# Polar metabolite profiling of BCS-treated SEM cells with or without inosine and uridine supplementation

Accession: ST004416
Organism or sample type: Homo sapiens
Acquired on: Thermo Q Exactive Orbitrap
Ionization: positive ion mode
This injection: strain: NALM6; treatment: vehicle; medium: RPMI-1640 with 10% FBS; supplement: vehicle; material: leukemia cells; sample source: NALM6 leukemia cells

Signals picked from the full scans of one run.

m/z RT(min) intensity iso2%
256.227 5.62 6.8e4 -
156.029 5.64 2.7e5 -
194.118 5.64 1.6e5 -
421.960 5.64 1.4e5 -
172.116 5.64 9.2e4 -
190.071 5.64 8.9e4 -
418.932 5.64 8.0e4 -
120.100 5.64 8.0e4 -
152.057 5.66 6.9e5 -
164.055 5.66 1.1e5 -
293.097 5.66 9.7e4 -
520.072 5.66 9.5e4 -
153.066 5.66 8.2e4 -
227.102 5.66 7.5e4 -
146.045 5.68 3.7e5 -
185.165 5.68 3.5e5 -
102.059 5.68 2.0e5 -
260.076 5.68 7.8e4 -
230.066 5.68 7.4e4 -
319.094 5.68 7.4e4 -
447.346 5.68 7.2e4 -
210.061 5.69 4.1e5 -
71.939 5.69 1.8e5 -
262.128 5.69 1.6e5 -
808.583 5.69 9.4e4 -
142.050 5.69 8.2e4 -
138.091 5.69 8.0e4 -
87.623 5.69 7.3e4 -
796.540 5.69 6.4e4 -
123.097 5.71 3.2e5 -
275.074 5.71 9.0e4 -
273.071 5.71 8.0e4 -
420.955 5.73 7.0e5 -
182.190 5.73 5.4e5 -
156.102 5.73 3.2e5 -
159.113 5.73 1.7e5 -
418.949 5.73 1.6e5 -
182.081 5.73 9.1e4 -
118.082 5.73 8.1e4 -
134.117 5.75 2.8e5 -
425.287 5.75 2.4e5 -
124.039 5.75 1.1e5 -
773.622 5.75 9.2e4 -
123.103 5.75 6.8e4 -
237.169 5.75 6.6e4 -
428.083 5.77 4.9e5 -
294.081 5.77 4.3e5 -
410.073 5.77 4.1e5 -
276.071 5.77 4.0e5 -
366.066 5.77 2.4e5 -
240.050 5.77 1.6e5 -
400.305 5.77 1.3e5 -
274.274 5.77 1.3e5 -
128.107 5.77 1.2e5 -
468.389 5.77 1.1e5 -
512.416 5.77 1.1e5 -
368.315 5.77 7.7e4 -
448.232 5.77 7.4e4 -
146.154 5.77 6.9e4 -
152.047 5.79 1.3e5 -
166.072 5.81 9.3e5 -
173.165 5.81 4.1e5 -
84.508 5.81 1.3e5 -
188.128 5.81 1.3e5 -
691.994 5.81 1.1e5 -
452.929 5.81 1.1e5 -
123.091 5.81 9.4e4 -
522.252 5.81 7.9e4 -
87.623 5.81 6.8e4 -
132.138 5.83 4.3e5 -
116.102 5.83 4.1e5 -
241.117 5.83 3.1e5 -
203.175 5.83 1.7e5 -
203.062 5.83 1.1e5 -
120.044 5.83 9.4e4 -
116.078 5.85 3.6e5 -
778.515 5.85 3.1e5 -
242.222 5.85 2.1e5 -
163.111 5.85 1.2e5 -
171.185 5.85 9.3e4 -
830.456 5.85 7.8e4 -
393.150 5.85 7.7e4 -
483.408 5.85 7.0e4 -
101.071 5.85 6.6e4 -
116.038 5.87 9.2e5 -
116.036 5.87 7.1e5 -
116.062 5.87 4.3e5 -
116.080 5.87 4.2e5 -
501.389 5.87 3.3e5 -
514.314 5.87 1.7e5 -
166.123 5.87 1.3e5 -
577.413 5.87 1.1e5 -
534.379 5.87 1.1e5 -
336.310 5.87 9.0e4 -
122.120 5.87 8.6e4 -
244.079 5.87 7.4e4 -
242.124 5.89 5.7e5 -
187.126 5.89 1.5e5 -
506.257 5.89 1.3e5 -
469.399 5.89 1.2e5 -
370.279 5.89 1.0e5 -
396.199 5.89 1.0e5 -
419.113 5.89 9.2e4 -
544.034 5.89 7.1e4 -
128.143 5.91 4.9e5 -
421.960 5.91 1.4e5 -
506.347 5.91 1.2e5 -
179.064 5.91 9.4e4 -
445.177 5.91 9.0e4 -
775.602 5.91 8.8e4 -
160.130 5.91 6.7e4 -
359.253 5.93 2.4e5 -
118.123 5.93 2.4e5 -
119.085 5.93 1.9e5 -
929.985 5.93 1.1e5 -
556.441 5.93 9.0e4 -
138.054 5.93 8.6e4 -
117.068 5.94 9.3e5 -
121.081 5.94 6.3e5 -
621.439 5.94 1.2e5 -
502.393 5.94 1.0e5 -
485.395 5.94 8.1e4 -
251.046 5.94 7.4e4 -
489.361 5.94 7.3e4 -
124.089 5.94 7.0e4 -
544.015 5.96 4.6e5 -
518.369 5.96 2.7e5 -
818.929 5.96 1.4e5 -
331.209 5.96 1.1e5 -
71.939 5.96 1.0e5 -
166.055 5.96 5.7e4 -
157.170 5.98 4.3e5 -
157.097 5.98 4.0e5 -
440.942 5.98 2.6e5 -
852.887 5.98 2.1e5 -
496.939 5.98 1.7e5 -
159.149 5.98 1.5e5 -
141.139 5.98 1.2e5 -
460.977 5.98 1.1e5 -
133.079 5.98 1.0e5 -
322.295 5.98 9.9e4 -
709.491 5.98 8.6e4 -
231.134 5.98 7.2e4 -
90.659 5.98 7.1e4 -
232.154 5.98 7.1e4 -
133.105 5.98 6.6e4 -
71.068 6.00 3.5e5 -
230.186 6.00 3.2e5 -
512.042 6.00 2.0e5 -
779.518 6.00 1.8e5 -
307.113 6.00 1.4e5 -
230.175 6.00 8.5e4 -
121.088 6.00 7.7e4 -
71.073 6.00 6.9e4 -
135.101 6.00 6.9e4 -
163.133 6.00 6.7e4 -
229.154 6.02 3.9e5 -
830.905 6.02 1.6e5 -
501.002 6.02 1.3e5 -
546.010 6.02 9.3e4 -
858.895 6.02 8.5e4 -
228.086 6.04 6.6e5 -
410.073 6.04 4.5e5 -
116.102 6.04 3.2e5 -
249.108 6.04 2.0e5 -
343.259 6.04 1.4e5 -
261.131 6.04 1.4e5 -
170.096 6.04 1.3e5 -
199.144 6.04 9.8e4 -
160.097 6.04 8.8e4 -
461.971 6.04 7.5e4 -
267.083 6.04 6.8e4 -
450.933 6.06 6.9e5 18
459.974 6.06 3.3e5 -
124.024 6.06 2.3e5 -
466.907 6.06 2.2e5 -
146.165 6.06 1.4e5 -
545.018 6.06 1.3e5 -
630.048 6.06 1.3e5 -
90.547 6.08 2.3e5 -
206.077 6.08 2.2e5 -
116.056 6.08 2.1e5 -
181.028 6.08 2.0e5 -
428.384 6.08 1.2e5 -
380.336 6.08 9.5e4 -
143.154 6.10 3.5e5 -
548.010 6.10 2.2e5 -
123.055 6.10 1.8e5 -
517.041 6.10 1.2e5 -
242.175 6.10 8.3e4 -
90.091 6.12 6.2e5 -
101.107 6.12 2.3e5 -
302.243 6.12 1.4e5 -
304.150 6.12 1.4e5 -
147.121 6.12 1.0e5 -
140.002 6.12 8.8e4 -
186.124 6.12 7.9e4 -
786.163 6.14 2.4e5 -
367.005 6.14 2.3e5 -
212.118 6.14 1.7e5 -
